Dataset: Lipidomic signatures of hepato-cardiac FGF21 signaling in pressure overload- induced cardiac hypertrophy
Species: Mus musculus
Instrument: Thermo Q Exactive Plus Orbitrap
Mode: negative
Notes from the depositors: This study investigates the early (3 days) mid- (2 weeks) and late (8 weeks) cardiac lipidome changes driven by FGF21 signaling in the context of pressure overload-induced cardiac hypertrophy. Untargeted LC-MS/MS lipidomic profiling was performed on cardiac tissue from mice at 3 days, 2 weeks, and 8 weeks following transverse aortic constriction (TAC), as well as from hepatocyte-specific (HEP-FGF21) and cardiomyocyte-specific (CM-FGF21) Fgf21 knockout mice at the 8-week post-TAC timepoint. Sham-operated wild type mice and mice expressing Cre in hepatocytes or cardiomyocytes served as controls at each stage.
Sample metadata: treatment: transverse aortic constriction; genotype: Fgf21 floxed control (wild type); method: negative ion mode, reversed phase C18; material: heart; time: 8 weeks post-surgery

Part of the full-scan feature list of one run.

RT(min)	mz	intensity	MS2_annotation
6.52	772.5289	4.5e5	C45H76NO7P [M-H]-
6.54	788.5241	7.4e7	PE 40:7, C45H76NO8P [M-H]-
6.54	964.4045	8.0e5
6.54	963.4044	6.3e5
6.55	861.5497	9.1e6	PI 36:2, C45H83O13P [M-H]-
6.56	847.4432	1.3e6
6.60	834.5656	1.3e7
6.61	802.5609	1.1e8
6.61	747.5187	4.9e7	PG 34:1, C40H77O10P [M-H]-
6.61	742.5403	1.3e6
6.63	158.9741	1.7e6
6.65	810.5290	1.6e6
6.65	162.8920	6.6e5
6.66	752.5495	3.3e6
6.71	162.8921	7.5e5
6.71	204.9394	5.1e5
6.71	159.8925	5.0e5
6.73	836.5449	7.4e5
6.75	722.5135	1.4e6
6.75	156.8935	4.9e5
6.77	761.5817	1.3e6
6.77	837.5484	4.3e5
6.79	864.5763	4.6e6	PC 39:6, C47H82NO8P [M+HCOO]-
6.79	814.5399	1.2e6	C47H78NO8P [M-H]-
6.80	829.5800	1.3e7
6.80	848.5449	6.1e6
6.80	860.5809	1.3e6
6.84	828.5768	2.7e7
6.84	738.5087	1.5e7
6.87	159.8926	5.0e5
6.92	764.5435	8.1e5
6.94	786.5295	1.3e6	PS 36:2, C42H78NO10P [M-H]-
6.96	836.5815	5.5e6	C47H83NO9P-
7.02	764.5246	1.7e7	PE 38:5, C43H76NO8P [M-H]-
7.02	776.5241	1.6e6	PE 39:6, C44H76NO8P [M-H]-
7.05	878.5924	4.8e5	PC 40:6, C48H84NO8P [M+HCOO]-
7.07	887.5661	2.7e6	PI 38:3, C47H85O13P [M-H]-
7.10	852.5764	2.6e6	PC 38:5, C46H82NO8P [M+HCOO]-
7.10	862.5971	5.4e5
7.12	790.5396	1.5e6	PE 40:6, C45H78NO8P [M-H]-
7.13	714.5084	1.8e7
7.13	814.4333	9.5e5
7.15	810.5656	2.6e6	C44H80NO7P [M+HCOO]-
7.15	158.9741	1.5e6
7.15	1462.0275	9.0e5
7.15	790.5605	5.6e5
7.18	924.3939	1.9e6
7.19	746.5137	1.3e8
7.19	846.4383	9.1e6
7.19	1494.0326	2.6e6
7.19	922.3940	1.4e6
7.19	921.3943	1.1e6
7.19	918.3949	8.3e5
7.19	895.4426	6.5e5
7.19	862.4338	6.4e5
7.26	899.5661	7.4e5	PI 39:4, C48H85O13P [M-H]-
7.26	745.6110	6.4e5
7.26	894.5661	5.3e5
7.27	836.5814	2.3e6	C46H82NO7P [M+HCOO]-
7.27	158.0809	4.1e5
7.30	776.5239	1.2e7	PE 39:6, C44H76NO8P [M-H]-
7.30	824.5453	1.2e6
7.30	876.4493	4.1e5
7.33	740.5245	1.3e7	PE 36:3, C41H76NO8P [M-H]-
7.33	840.5763	1.7e6
7.35	840.4491	5.3e5
7.35	177.8588	4.5e5
7.35	178.8576	4.0e5
7.37	180.8584	6.4e5
7.38	772.5295	4.6e7
7.38	872.4545	2.6e6
7.38	948.4095	6.1e5
7.40	947.4101	5.5e5
7.40	921.4588	5.4e5
7.42	158.9742	1.7e6
7.42	802.5400	4.6e5	C46H77NO8P-
7.43	246.8236	5.9e5
7.46	866.5925	4.3e5	PC 39:5, C47H84NO8P [M+HCOO]-
7.46	240.8249	4.0e5
7.47	200.8579	1.1e6
7.47	244.8228	4.3e5
7.49	812.5457	6.2e5
7.51	339.2002	5.9e5
7.53	764.5245	3.6e6	PE 38:5, C43H76NO8P [M-H]-
7.53	786.5663	3.1e6	C43H81NO9P-
7.53	748.5297	2.9e6
7.53	812.5820	9.0e5
7.53	859.5878	5.0e5
7.54	242.9056	4.4e5
7.57	761.5346	5.5e5	PG 35:1, C41H79O10P [M-H]-
7.57	243.8991	4.7e5
7.61	848.5819	4.7e5
7.61	766.5395	4.5e5
7.63	156.8935	5.1e5
7.63	800.5454	4.1e5
7.64	816.5771	3.8e6	PC 35:2, C43H82NO8P [M+HCOO]-
7.64	838.5976	1.1e6
7.67	774.5456	5.4e5
7.68	160.8914	6.0e5
7.71	832.5507	1.3e6
7.71	204.9395	6.8e5
7.73	854.5924	9.4e5
7.73	202.9387	4.1e5
7.75	162.8921	9.8e5
7.75	156.8934	5.8e5
7.75	161.8843	4.3e5
7.77	188.8865	4.3e5
7.77	868.5642	4.0e5
7.79	878.5921	1.3e8
7.79	722.5134	2.2e7
7.79	818.5709	1.2e6	C47H82NO8P [M-H]-
7.79	159.8926	5.9e5
7.79	187.8877	5.1e5
7.79	161.8927	4.5e5
7.79	822.4390	4.1e5
7.81	190.8873	8.0e5
7.83	775.5972	3.4e6
7.83	788.5812	7.2e5
7.83	160.8914	7.0e5
7.87	752.5236	1.6e6	PE 37:4, C42H76NO8P [M-H]-
7.87	904.6081	6.9e5
7.88	748.5291	1.6e7	C43H76NO7P [M-H]-
7.88	848.4542	4.7e5
7.92	766.5397	4.8e5
7.93	760.5291	1.6e6
7.93	156.8935	5.0e5
7.94	834.7646	5.3e5
7.97	761.5324	7.1e5
7.97	190.8873	5.6e5
7.98	778.5612	2.2e7
8.01	156.8935	4.8e5
8.07	854.5924	4.2e5	C47H85NO10P-
8.08	790.5400	3.1e6	C45H78NO8P [M-H]-
8.08	161.8843	4.1e5
8.10	774.5452	2.4e6	C45H78NO7P [M-H]-
8.10	160.8914	5.5e5
8.16	156.8935	5.2e5
8.17	698.5135	6.6e6
8.17	801.6139	2.1e6	SM 38:2;O2, C43H85N2O6P [M+HCOO]-
8.19	160.8914	5.9e5
8.19	744.5563	5.9e5
8.20	804.5770	5.8e7
8.22	204.9395	5.5e5
8.23	728.5241	1.0e6	PE 35:2, C40H76NO8P [M-H]-
8.23	190.8873	6.8e5
8.23	156.8935	5.8e5
8.23	818.5707	4.2e5
8.27	750.5448	6.8e5
8.29	760.5291	4.5e6
8.29	156.8935	5.0e5
8.33	582.5105	2.0e6
8.36	939.4697	4.1e5
8.42	854.5918	4.1e7	PC 38:4, C46H84NO8P [M+HCOO]-
8.42	724.5291	2.0e6	C41H76NO7P [M-H]-
8.47	968.4200	1.8e6
8.48	906.4602	6.4e5
8.49	790.5399	3.0e8	C45H78NO8P [M-H]-
8.53	890.4647	8.3e6
8.53	969.4228	9.5e5
8.54	966.4201	1.5e6
8.54	965.4205	1.2e6
8.54	962.4205	1.0e6
8.55	880.6079	6.8e6
8.55	788.5454	9.4e5
8.55	888.4710	5.0e5
8.56	882.6140	1.2e6
8.58	816.5552	3.5e6
8.62	881.6113	3.7e6
8.62	748.5293	2.1e6
8.66	892.6083	5.1e5	PC 41:6, C49H86NO8P [M+HCOO]-
8.66	190.8873	4.8e5
8.68	156.8935	4.1e5
8.69	775.5502	1.3e6	PG 36:1, C42H81O10P [M-H]-
8.73	766.5400	4.9e5
8.74	190.8873	5.9e5
8.75	862.5973	1.2e6
8.75	159.8926	5.9e5
8.77	156.8935	4.9e5
8.78	830.5930	5.0e7	PC 36:2, C44H84NO8P [M+HCOO]-
8.81	190.8873	6.8e5
8.82	770.5718	4.6e5
8.85	159.8926	5.7e5
8.87	716.5243	2.9e6	PE 34:1, C39H76NO8P [M-H]-
8.87	162.8922	7.8e5
8.88	856.6083	1.1e6
8.88	160.8914	6.4e5
8.88	204.9395	5.8e5
8.88	156.8936	5.4e5
8.95	159.8926	4.7e5
8.98	736.5297	5.7e5
9.00	894.6149	4.1e5
9.04	892.6083	2.5e6	PC 41:6, C49H86NO8P [M+HCOO]-
9.10	766.5402	6.7e7
9.10	866.4651	3.0e6
9.10	789.6132	8.0e5	SM 37:1;O2, C42H85N2O6P [M+HCOO]-
9.10	915.4694	5.6e5
9.10	942.4206	5.4e5
9.10	941.4208	5.1e5
9.11	944.4206	7.6e5
9.11	180.8584	4.8e5
9.11	178.8576	4.1e5
9.21	792.5560	9.9e6
9.28	246.8237	6.7e5
9.28	243.8240	4.8e5
9.28	244.8229	4.4e5
9.28	240.8250	4.3e5
9.29	159.8926	5.0e5
9.31	804.5562	1.7e6	PE 41:6, C46H80NO8P [M-H]-
9.31	244.8970	5.0e5
9.32	243.8992	8.3e5
9.32	242.9057	5.4e5
9.35	160.8915	5.6e5
9.38	788.5820	1.9e6
9.39	818.5923	9.2e5
9.39	162.8922	7.8e5
9.47	880.6082	2.1e6
9.49	742.5403	3.2e7
9.49	920.4205	4.2e5
9.51	842.4649	1.5e6
9.51	160.8914	4.3e5
9.53	856.6078	2.8e6	PC 38:3, C46H86NO8P [M+HCOO]-
9.56	750.5445	1.4e6
9.56	768.5563	8.2e5	PE 38:3, C43H80NO8P [M-H]-
9.58	774.5451	7.5e7
9.58	874.4701	4.7e6
9.58	946.4259	5.9e5
9.58	890.4654	4.3e5
9.59	952.4254	1.2e6
9.59	950.4256	8.9e5
9.59	949.4256	8.1e5
9.60	764.5821	5.0e5
9.60	923.4742	5.0e5
9.61	745.6107	7.5e5
9.61	180.8584	5.9e5
9.62	178.8576	4.1e5
9.64	596.5263	1.1e7
9.64	158.9743	2.3e6
9.64	800.5606	1.5e6	C47H80NO7P [M-H]-
9.64	613.5163	1.2e6
9.64	710.5039	5.5e5
9.73	804.5559	9.3e6
9.79	790.5403	6.1e5	C45H78NO8P [M-H]-
9.80	868.6084	1.3e6	PC 39:4, C47H86NO8P [M+HCOO]-
9.80	790.5978	7.0e5
9.88	242.9057	7.6e5
9.98	243.8993	1.7e6
9.98	244.8971	1.3e6
9.98	245.8946	6.6e5
9.98	199.8502	5.8e5
10.00	198.9034	4.8e5
10.04	776.5613	2.1e6
10.04	780.5559	5.3e5
10.05	200.8580	1.7e6
10.05	246.8237	9.6e5
10.05	336.8563	5.5e5
10.05	242.8233	4.2e5
10.12	244.8229	6.8e5
10.12	243.8240	6.7e5
10.12	240.8250	5.6e5
10.16	792.5562	1.0e7	PE 40:5, C45H80NO8P [M-H]-
10.19	700.5295	2.7e6	C39H76NO7P [M-H]-
10.24	768.5558	3.5e6	PE 38:3, C43H80NO8P [M-H]-
10.26	844.6085	1.7e6	PC 37:2, C45H86NO8P [M+HCOO]-
10.36	750.5454	1.4e7	C43H78NO7P [M-H]-
10.37	325.1848	1.3e6
10.37	882.6241	9.5e5
10.42	906.6242	9.6e5	PC 42:6, C50H88NO8P [M+HCOO]-
10.47	803.6296	1.1e7	SM 38:1;O2, C43H87N2O6P [M+HCOO]-
10.47	780.5556	1.9e6
10.48	776.5611	7.9e6	C45H80NO7P [M-H]-
10.48	829.6450	5.3e5	SM 40:2;O2, C45H89N2O6P [M+HCOO]-
10.52	859.5882	6.9e5
10.59	156.8936	5.7e5
10.64	200.8580	1.0e6
10.64	190.8874	6.1e5
10.65	806.5927	3.4e6
10.69	244.8970	6.2e5
10.69	245.8946	4.7e5
10.70	243.8992	1.3e6
10.71	818.5717	6.0e5	PE 42:6, C47H82NO8P [M-H]-
10.87	726.5453	7.6e6	C41H78NO7P [M-H]-
10.87	855.6603	2.6e6	SM 42:3;O2, C47H91N2O6P [M+HCOO]-
10.88	190.8873	5.7e5
10.88	752.5605	4.8e5
10.93	832.6086	2.1e7
10.93	756.5555	7.9e5
10.96	829.6453	3.1e6	SM 40:2;O2, C45H89N2O6P [M+HCOO]-
10.96	190.8873	5.8e5
10.96	156.8936	5.2e5
11.01	788.5609	8.2e5
11.09	794.5715	1.6e6	C45H82NO8P [M-H]-
11.15	610.5419	5.8e5
11.19	818.5718	2.0e6	PE 42:6, C47H82NO8P [M-H]-
11.35	199.8502	5.4e5
11.37	728.5612	4.3e5
11.42	858.6240	1.5e6	PC 38:2, C46H88NO8P [M+HCOO]-
11.42	718.5401	8.9e5
11.45	188.8866	4.6e5
11.49	156.8936	5.6e5
11.51	162.8922	8.8e5
11.52	776.5609	8.2e5	C45H80NO7P [M-H]-
11.59	817.6453	6.9e5	SM 39:1;O2, C44H89N2O6P [M+HCOO]-
11.67	199.8502	6.2e5
11.68	636.5579	5.0e5
11.77	744.5563	4.7e6
11.87	159.8926	5.9e5
11.91	199.8502	6.0e5
12.02	794.5715	6.6e5	C45H82NO8P [M-H]-
12.02	843.6605	5.7e5	SM 41:2;O2, C46H91N2O6P [M+HCOO]-
12.11	817.6453	3.2e6	SM 39:1;O2, C44H89N2O6P [M+HCOO]-
12.14	818.6486	1.6e6
12.14	770.5714	6.8e5	PE 38:2, C43H82NO8P [M-H]-
12.36	199.8502	6.5e5
12.37	242.9057	9.1e5
12.37	184.8887	4.0e5
12.39	190.8874	6.5e5
12.41	161.8844	4.4e5
12.43	199.8502	6.7e5
12.43	187.8878	4.3e5
12.48	199.8502	6.8e5
12.48	240.8250	6.4e5
12.49	336.8563	5.6e5
12.49	201.8581	4.9e5
12.56	243.8241	7.3e5
12.56	829.5957	4.3e5
12.56	242.8234	4.3e5
12.61	828.5924	7.4e5
12.63	778.5765	1.0e6
12.63	846.6237	5.5e5	PC 37:1, C45H88NO8P [M+HCOO]-
12.63	859.5883	4.0e5
12.65	802.5768	8.9e6	C47H82NO7P [M-H]-
12.65	844.6639	7.3e5
12.68	200.8580	2.0e6
12.68	843.6605	1.4e6	SM 41:2;O2, C46H91N2O6P [M+HCOO]-
12.68	246.8236	9.9e5
12.68	160.8915	6.3e5
12.88	199.8502	6.7e5
12.88	245.8242	4.4e5
12.89	156.8936	5.6e5
12.94	244.8229	7.2e5
13.02	243.8992	8.4e6
13.02	244.8970	4.0e6
13.02	245.8945	3.2e6
13.02	198.9034	1.6e6
13.03	702.5450	1.4e6
13.03	217.8776	5.3e5
13.06	247.8921	4.5e5
13.08	780.5923	4.7e5
13.12	728.5609	3.6e6
13.12	758.5712	4.5e5	PE 37:1, C42H82NO8P [M-H]-
13.12	650.5734	4.4e5
13.18	857.6756	4.5e7	SM 42:2;O2, C47H93N2O6P [M+HCOO]-
13.18	778.5762	6.3e6	C45H82NO7P [M-H]-
13.18	874.6657	1.2e6
13.18	847.6471	5.3e5
13.18	797.6578	4.8e5
13.20	804.5917	2.7e6
13.20	762.6005	1.8e6
13.20	745.6106	1.7e6
13.20	725.6419	7.1e5
13.20	771.6275	5.5e5
13.20	609.5576	5.2e5
13.21	831.6605	6.5e7
13.21	848.6500	1.8e6
13.21	859.5876	1.3e6
13.21	771.6414	1.0e6
13.21	729.6157	9.5e5
13.21	843.5930	7.2e5
13.21	945.6372	6.4e5
13.21	742.6320	6.2e5
13.21	821.6315	5.7e5
13.21	1027.8664	5.7e5
13.21	1044.8570	4.7e5
13.21	581.5266	4.6e5
13.23	158.0810	6.7e5
13.24	834.6241	8.9e5
13.25	730.5764	4.7e5	C41H82NO7P [M-H]-
13.27	860.6392	3.5e6
13.28	780.5920	1.8e6
13.30	754.5764	6.3e6
13.33	846.6025	6.1e5	PE 44:6, C49H86NO8P [M-H]-
13.38	638.5737	7.3e6
13.38	655.5637	2.2e6
13.40	244.8969	1.1e6
13.40	756.5923	7.4e5
13.40	746.5715	5.0e5
13.40	198.9034	4.4e5
13.41	772.5871	5.0e6	PE 38:1, C43H84NO8P [M-H]-
13.41	854.6737	1.1e6
13.41	200.8580	7.5e5
13.41	246.8236	4.6e5
13.41	871.6637	4.3e5
13.43	845.6480	8.9e5
13.45	690.6049	3.9e6	C43H80NO5-
13.45	828.6582	2.3e6
13.45	859.6919	1.7e6
13.45	707.5950	1.3e6
13.47	833.6766	1.8e6
13.49	664.5894	4.6e6
13.49	681.5793	1.4e6
